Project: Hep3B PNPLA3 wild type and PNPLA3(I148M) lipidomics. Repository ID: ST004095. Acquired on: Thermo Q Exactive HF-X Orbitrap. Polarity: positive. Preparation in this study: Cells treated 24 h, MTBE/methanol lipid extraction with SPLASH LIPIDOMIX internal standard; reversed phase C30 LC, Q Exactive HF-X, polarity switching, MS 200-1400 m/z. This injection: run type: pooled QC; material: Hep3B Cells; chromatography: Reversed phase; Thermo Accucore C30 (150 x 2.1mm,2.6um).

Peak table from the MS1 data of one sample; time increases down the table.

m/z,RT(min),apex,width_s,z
226.951,0.87,2.4e6,5,-
280.092,0.87,1.5e6,5,-
202.180,0.87,6.5e5,9,1
258.110,0.88,5.8e6,7,1
239.149,0.88,3.3e6,13,1
256.175,0.88,1.8e6,12,1
414.336,0.88,1.6e6,7,1
305.157,0.88,1.5e6,8,1
245.099,0.88,1.2e6,7,-
300.201,0.88,8.4e5,14,-
277.105,0.88,8.1e5,7,-
284.106,0.88,6.4e5,5,-
231.120,0.90,2.5e6,5,1
201.110,0.90,2.2e6,6,1
245.136,0.90,1.6e6,8,1
275.146,0.90,1.1e6,6,-
215.089,0.90,1.0e6,7,-
244.133,0.90,7.3e5,7,-
208.154,0.90,6.4e5,13,-
213.110,0.91,3.5e6,6,1
251.125,0.91,6.3e5,8,-
209.201,0.93,2.9e6,6,1
212.149,0.93,1.7e6,14,-
271.151,0.93,1.7e6,8,1
243.120,0.93,1.4e6,5,-
259.151,0.93,1.1e6,7,-
229.105,0.93,9.2e5,6,-
255.120,0.93,7.2e5,5,-
283.175,0.93,6.0e5,13,-
287.146,0.93,6.0e5,6,-
257.136,0.95,5.8e6,5,1
233.078,0.95,4.4e6,6,1
222.146,0.95,1.1e6,6,-
240.180,0.95,1.1e6,16,-
284.118,0.95,6.0e5,7,-
230.175,0.95,5.9e5,18,-
431.094,0.95,5.5e5,7,-
398.341,0.96,5.2e6,8,1
331.209,0.96,2.3e6,6,1
267.156,0.96,1.8e6,7,1
